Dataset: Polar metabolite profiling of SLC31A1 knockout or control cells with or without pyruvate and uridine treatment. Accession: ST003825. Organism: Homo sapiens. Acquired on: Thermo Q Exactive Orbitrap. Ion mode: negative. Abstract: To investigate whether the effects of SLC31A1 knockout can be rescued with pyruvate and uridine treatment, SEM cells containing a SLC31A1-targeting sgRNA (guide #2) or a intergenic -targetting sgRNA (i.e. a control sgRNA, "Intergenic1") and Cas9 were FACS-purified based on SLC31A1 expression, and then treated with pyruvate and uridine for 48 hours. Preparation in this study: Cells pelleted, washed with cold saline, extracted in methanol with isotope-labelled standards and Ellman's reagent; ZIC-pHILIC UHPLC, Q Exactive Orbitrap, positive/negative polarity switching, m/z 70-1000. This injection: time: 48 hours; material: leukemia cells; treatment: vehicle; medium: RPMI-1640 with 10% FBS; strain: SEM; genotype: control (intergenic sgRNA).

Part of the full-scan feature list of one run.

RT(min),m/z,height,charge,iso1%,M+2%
17.76,103.413,1.1e5,-,-,-
17.76,73.978,9.2e4,-,-,-
17.76,350.871,7.7e4,-,-,-
17.76,70.313,7.0e4,-,-,-
17.79,732.763,2.9e5,-,-,-
17.79,79.865,1.9e5,-,-,-
17.79,315.902,1.5e5,-,-,-
17.79,387.879,1.2e5,-,-,-
17.79,162.949,1.0e5,-,-,-
17.79,394.853,9.2e4,-,-,-
17.81,190.955,9.0e5,-,-,-
17.81,171.961,7.3e5,-,-,-
17.81,683.444,4.8e5,-,-,-
17.81,402.884,3.9e5,-,-,-
17.81,803.074,2.8e5,-,-,-
17.81,400.847,2.6e5,-,-,-
17.81,271.946,2.2e5,-,-,-
17.81,698.276,2.1e5,-,-,-
17.81,182.989,1.6e5,-,-,-
17.81,266.929,1.5e5,-,-,-
17.81,220.919,1.5e5,-,-,-
17.81,383.889,1.5e5,-,-,-
17.81,116.963,1.4e5,-,-,-
17.81,354.860,1.3e5,-,-,-
17.81,70.312,1.1e5,-,-,-
17.81,76.199,1.0e5,-,-,-
17.81,82.086,8.9e4,-,-,-
17.81,286.974,8.5e4,-,-,-
17.81,667.286,7.8e4,-,-,-
17.81,228.014,7.4e4,-,-,-
17.83,579.812,1.5e6,-,-,-
17.83,465.856,6.8e5,-,-,-
17.83,377.910,1.2e5,-,-,-
17.83,590.815,1.0e5,-,-,-
17.83,483.874,7.4e4,-,-,-
17.84,368.385,1.4e6,1,10,-
17.84,187.956,1.4e6,1,11,-
17.84,140.978,1.3e6,-,-,-
17.84,256.927,7.5e5,-,-,-
17.84,526.828,7.1e5,-,-,-
17.84,789.409,6.3e5,-,-,-
17.84,296.920,6.0e5,-,-,-
17.84,180.926,5.0e5,-,-,-
17.84,931.196,4.1e5,-,-,-
17.84,826.735,4.0e5,-,-,-
17.84,185.976,3.8e5,-,-,-
17.84,772.752,3.6e5,-,-,-
17.84,408.884,3.6e5,-,-,-
17.84,567.832,3.0e5,-,-,-
17.84,162.905,2.7e5,-,-,-
17.84,706.784,2.4e5,-,-,-
17.84,571.822,2.3e5,-,-,-
17.84,228.841,2.1e5,-,-,-
17.84,683.778,2.0e5,-,-,-
17.84,270.961,2.0e5,-,-,-
17.84,288.888,1.6e5,-,-,-
17.84,315.402,1.6e5,-,-,-
17.84,248.895,1.6e5,-,-,-
17.84,100.002,1.4e5,-,-,-
17.84,420.865,1.3e5,-,-,-
17.84,294.770,1.2e5,-,-,-
17.84,417.903,1.2e5,-,-,-
17.84,400.657,1.1e5,-,-,-
17.84,564.793,1.0e5,-,-,-
17.84,73.727,9.2e4,-,-,-
17.85,348.889,9.6e5,-,-,-
17.85,613.302,6.1e5,-,-,-
17.85,666.784,4.6e5,-,-,-
17.85,440.924,1.1e5,-,-,-
17.85,285.006,8.4e4,-,-,-
17.86,206.950,1.3e6,-,-,-
17.86,164.964,9.3e5,-,-,-
17.86,802.743,7.8e5,-,-,-
17.86,296.907,7.2e5,-,-,-
17.86,295.406,5.0e5,-,-,-
17.86,633.298,5.0e5,2,80,-
17.86,237.932,4.2e5,-,-,-
17.86,91.639,3.9e5,-,-,-
17.86,696.775,3.5e5,-,-,-
17.86,352.863,3.4e5,-,-,-
17.86,673.800,2.9e5,-,-,-
17.86,165.973,2.2e5,-,-,-
17.86,812.749,2.0e5,-,-,-
17.86,720.769,1.6e5,-,-,-
17.86,182.923,1.6e5,-,-,-
17.86,580.815,1.4e5,-,-,-
17.86,478.858,1.1e5,-,-,-
17.86,311.939,1.0e5,-,-,-
17.86,586.819,9.6e4,-,-,-
17.86,72.535,8.6e4,-,-,-
17.86,466.858,8.1e4,-,-,-
17.88,548.829,3.0e5,-,-,-
17.88,587.853,9.6e4,-,-,-
17.88,540.820,8.6e4,-,-,-
17.88,184.968,1.3e6,-,-,-
17.88,227.948,1.2e6,1,11,-
17.88,480.853,1.1e6,-,-,-
17.88,164.978,1.0e6,-,-,-
17.88,277.925,9.6e5,-,-,-
17.88,864.725,8.7e5,-,-,-
